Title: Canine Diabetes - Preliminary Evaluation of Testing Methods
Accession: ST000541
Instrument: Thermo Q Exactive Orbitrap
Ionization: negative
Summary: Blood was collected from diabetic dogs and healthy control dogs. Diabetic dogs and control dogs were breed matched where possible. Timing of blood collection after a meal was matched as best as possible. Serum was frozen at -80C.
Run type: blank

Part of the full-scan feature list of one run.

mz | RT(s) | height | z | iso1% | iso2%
88.9655 | 314 | 2.0e5 | - | - | -
92.0066 | 315 | 1.6e5 | - | - | -
92.0066 | 316 | 1.6e5 | - | - | -
116.9829 | 319 | 3.3e6 | - | - | -
92.0066 | 319 | 1.7e5 | - | - | -
89.0097 | 326 | 2.0e5 | - | - | -
92.0066 | 328 | 1.7e5 | - | - | -
92.0066 | 330 | 1.7e5 | - | - | -
88.9663 | 332 | 1.7e5 | - | - | -
118.9985 | 334 | 4.1e5 | - | - | -
92.0066 | 334 | 1.8e5 | - | - | -
92.0066 | 337 | 1.7e5 | - | - | -
92.0066 | 340 | 1.6e5 | - | - | -
92.0066 | 341 | 1.7e5 | - | - | -
88.9651 | 342 | 1.9e5 | - | - | -
92.0066 | 344 | 1.7e5 | - | - | -
92.0066 | 348 | 1.8e5 | - | - | -
89.0100 | 348 | 1.8e5 | - | - | -
92.0066 | 353 | 1.7e5 | - | - | -
72.9925 | 354 | 5.2e5 | - | - | -
92.0066 | 359 | 1.9e5 | - | - | -
88.9656 | 361 | 1.4e5 | - | - | -
92.0250 | 363 | 1.3e5 | - | - | -
89.0102 | 363 | 1.4e5 | - | - | -
100.0037 | 364 | 1.2e6 | - | - | -
103.0034 | 364 | 2.2e5 | 1 | 3 | -
92.0250 | 364 | 1.4e5 | - | - | -
92.0250 | 371 | 1.6e5 | 1 | 8 | -
85.0039 | 372 | 1.2e6 | - | - | -
75.0082 | 376 | 1.6e5 | - | - | -
130.0145 | 377 | 2.4e5 | - | - | -
92.0250 | 383 | 1.7e5 | - | - | -
88.0037 | 390 | 7.3e5 | - | - | -
92.0249 | 392 | 1.8e5 | - | - | -
92.0249 | 395 | 1.7e5 | - | - | -
114.0196 | 395 | 1.4e5 | 1 | 7 | -
84.0086 | 403 | 3.2e5 | - | - | -
92.0249 | 403 | 1.8e5 | - | - | -
98.0244 | 403 | 1.6e5 | - | - | -
92.0249 | 405 | 1.9e5 | - | - | -
87.0084 | 407 | 3.6e5 | 1 | 4 | -
89.0239 | 407 | 1.9e5 | - | - | -
83.0246 | 413 | 8.3e5 | - | - | -
141.0306 | 420 | 1.6e5 | - | - | -
145.0506 | 423 | 2.4e5 | 1 | 7 | -
164.8360 | 423 | 1.8e5 | - | - | -
146.9611 | 423 | 1.7e5 | - | - | -
96.9693 | 430 | 4.1e5 | - | - | -
132.8678 | 438 | 5.3e5 | - | - | -
134.8654 | 438 | 4.8e5 | - | - | -
136.8628 | 440 | 1.8e5 | - | - | -
160.8420 | 441 | 6.4e5 | - | - | -
162.8390 | 441 | 5.9e5 | - | - | -
152.9785 | 441 | 1.6e5 | - | - | -
106.0409 | 467 | 1.8e5 | - | - | -
82.9536 | 471 | 1.8e5 | - | - | -
87.0083 | 473 | 3.1e5 | - | - | -
165.0192 | 484 | 3.4e5 | 1 | 9 | -
82.9536 | 491 | 1.7e5 | - | - | -
82.9536 | 497 | 1.7e5 | - | - | -
82.9536 | 502 | 1.7e5 | - | - | -
82.9536 | 511 | 1.7e5 | - | - | -
173.0818 | 514 | 1.0e6 | 1 | 9 | 1
82.9536 | 516 | 1.7e5 | - | - | -
82.9536 | 517 | 1.7e5 | - | - | -
164.9272 | 518 | 5.1e5 | - | - | -
242.9432 | 518 | 3.5e5 | - | - | -
166.9242 | 518 | 1.6e5 | - | - | -
82.9536 | 522 | 1.8e5 | - | - | -
361.2230 | 523 | 2.6e5 | 1 | 21 | 5
182.9884 | 525 | 1.6e5 | - | - | -
171.0663 | 525 | 4.5e5 | 1 | 8 | -
82.9536 | 529 | 1.8e5 | - | - | -
82.9536 | 530 | 1.7e5 | - | - | -
82.9536 | 533 | 1.8e5 | - | - | -
361.2230 | 541 | 3.0e5 | 1 | 19 | 3
174.9560 | 553 | 3.6e6 | 1 | 4 | 1
187.0974 | 554 | 3.5e6 | 1 | 9 | 1
209.0793 | 554 | 3.5e5 | 1 | 9 | -
187.0975 | 568 | 1.3e5 | - | - | -
201.1131 | 591 | 4.5e5 | 1 | 11 | 2
173.1182 | 602 | 2.7e5 | 1 | 9 | -
196.0250 | 617 | 1.6e6 | - | - | -
197.0284 | 618 | 1.5e5 | 1 | 12 | -
138.0197 | 624 | 1.3e5 | 1 | 6 | -
215.1287 | 626 | 2.5e5 | 1 | 12 | -
449.2757 | 628 | 3.2e5 | 1 | 22 | 5
181.0870 | 632 | 3.4e5 | 1 | 11 | -
242.1761 | 633 | 6.0e5 | 1 | 15 | 2
168.0302 | 633 | 4.7e5 | 1 | 7 | -
449.2757 | 635 | 3.1e5 | 1 | 25 | 5
104.9537 | 637 | 1.4e5 | - | - | -
225.1495 | 637 | 5.6e5 | 1 | 14 | 1
112.9856 | 657 | 4.5e6 | - | - | -
329.2331 | 657 | 3.6e6 | 1 | 20 | 3
180.9730 | 657 | 3.3e5 | 1 | 4 | 1
397.2204 | 657 | 2.7e5 | 1 | 21 | 3
92.0249 | 657 | 1.9e5 | 1 | 5 | -
365.2096 | 657 | 1.4e5 | 1 | 20 | 37
102.9566 | 657 | 4.2e5 | - | - | -
